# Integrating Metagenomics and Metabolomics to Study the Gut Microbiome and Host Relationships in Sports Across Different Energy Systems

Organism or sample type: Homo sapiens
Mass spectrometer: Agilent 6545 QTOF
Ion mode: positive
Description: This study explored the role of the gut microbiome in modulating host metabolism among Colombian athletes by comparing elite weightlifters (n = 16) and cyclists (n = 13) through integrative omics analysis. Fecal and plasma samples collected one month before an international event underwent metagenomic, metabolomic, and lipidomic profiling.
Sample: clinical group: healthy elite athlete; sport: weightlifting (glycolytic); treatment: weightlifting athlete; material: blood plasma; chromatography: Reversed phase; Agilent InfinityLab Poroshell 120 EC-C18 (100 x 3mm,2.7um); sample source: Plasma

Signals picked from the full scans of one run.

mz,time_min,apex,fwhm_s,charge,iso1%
192.064,1.35,1.6e3,5,-,-
209.092,1.36,2.2e3,5,-,-
131.049,1.38,8.1e3,5,-,-
102.046,1.38,8.0e3,5,-,-
79.054,1.38,3.0e3,5,-,-
100.103,1.38,2.4e3,6,-,-
104.077,1.38,1.9e3,6,-,-
119.089,1.38,1.7e3,11,-,-
117.057,1.38,1.4e3,8,-,-
104.086,1.38,1.3e3,6,-,-
121.096,1.40,5.9e3,6,-,-
121.106,1.40,5.3e3,6,-,-
105.070,1.40,4.9e3,6,1,14
511.089,1.40,3.4e3,5,-,-
72.946,1.40,2.4e3,22,-,-
149.060,1.40,2.3e3,5,-,-
154.061,1.40,1.4e3,7,-,-
85.945,1.41,2.3e3,20,-,-
167.090,1.43,1.4e3,7,-,-
132.098,1.45,2.5e3,31,-,-
137.046,1.45,1.4e3,5,-,-
293.115,1.46,6.1e3,9,-,-
96.938,1.46,1.3e3,11,-,-
83.930,1.59,1.2e3,6,-,-
98.951,1.61,1.3e3,5,-,-
55.935,1.63,3.3e3,32,-,-
300.024,1.66,1.3e3,12,-,-
138.066,1.68,3.7e3,7,-,-
163.062,1.68,1.7e3,7,-,-
156.975,1.68,1.2e3,15,-,-
60.987,1.69,7.6e3,256,-,-
70.942,1.71,3.0e3,13,-,-
122.055,1.71,1.4e3,28,-,-
118.098,1.74,1.2e3,16,-,-
97.008,1.76,1.8e3,12,-,-
252.072,1.76,1.7e3,5,-,-
73.938,1.76,1.5e3,4,-,-
384.115,1.78,2.1e3,7,1,18
88.932,1.79,6.9e3,123,-,-
180.088,1.79,3.0e3,10,-,-
924.015,1.81,4.2e3,270,-,-
173.081,1.84,2.1e3,6,-,-
72.954,1.86,2.2e3,438,-,-
88.952,1.88,1.5e3,9,-,-
79.006,1.88,1.3e3,58,-,-
77.941,1.89,2.0e3,7,-,-
121.072,1.92,1.3e3,42,-,-
73.945,1.94,5.9e3,191,-,-
98.060,1.97,5.3e3,5,-,-
75.946,1.97,2.9e3,30,-,-
89.940,1.97,2.5e3,48,-,-
160.074,1.99,3.0e3,9,-,-
106.943,1.99,2.9e3,50,-,-
143.118,1.99,2.3e3,6,-,-
118.098,1.99,1.3e3,34,-,-
84.937,2.01,1.6e3,4,-,-
90.948,2.06,8.1e3,375,-,-
99.958,2.09,1.5e3,80,-,-
128.950,2.14,1.3e3,5,-,-
195.113,2.16,8.2e3,4,-,-
174.008,2.16,1.3e3,9,-,-
113.964,2.19,2.9e3,14,-,-
315.098,2.21,1.3e3,10,-,-
67.998,2.22,1.5e3,27,-,-
100.956,2.27,2.0e3,5,-,-
75.974,2.29,1.3e3,7,-,-
959.965,2.30,1.4e3,42,-,-
156.975,2.32,1.5e3,6,-,-
353.267,2.34,1.3e3,6,-,-
114.092,2.35,6.3e3,6,-,-
276.182,2.39,1.2e3,4,-,-
136.061,2.44,1.5e3,5,-,-
189.088,2.45,5.8e3,7,-,-
127.054,2.45,4.7e3,5,-,-
189.112,2.45,2.6e3,6,-,-
140.050,2.45,2.5e3,5,-,-
104.049,2.45,1.4e3,6,-,-
189.100,2.47,5.6e3,5,-,-
103.054,2.47,5.4e3,6,-,-
116.050,2.47,4.9e3,6,-,-
550.099,2.47,4.1e3,5,1,32
105.070,2.47,3.7e3,5,-,-
77.039,2.47,3.6e3,6,-,-
141.057,2.47,3.5e3,5,-,-
147.075,2.47,3.0e3,5,-,-
463.106,2.47,2.7e3,4,-,-
147.087,2.47,2.5e3,5,-,-
158.084,2.47,2.2e3,5,-,-
157.076,2.47,2.1e3,5,-,-
409.187,2.47,2.1e3,5,-,-
119.081,2.47,1.8e3,4,-,-
754.188,2.47,1.7e3,4,1,63
227.080,2.47,1.5e3,5,-,-
637.237,2.47,1.4e3,4,-,-
243.055,2.50,1.7e3,3,-,-
77.941,2.54,1.6e3,4,-,-
85.945,2.57,2.2e3,18,-,-
118.096,2.60,1.3e3,8,-,-
261.145,2.67,1.9e3,4,-,-
156.974,2.67,1.4e3,13,-,-
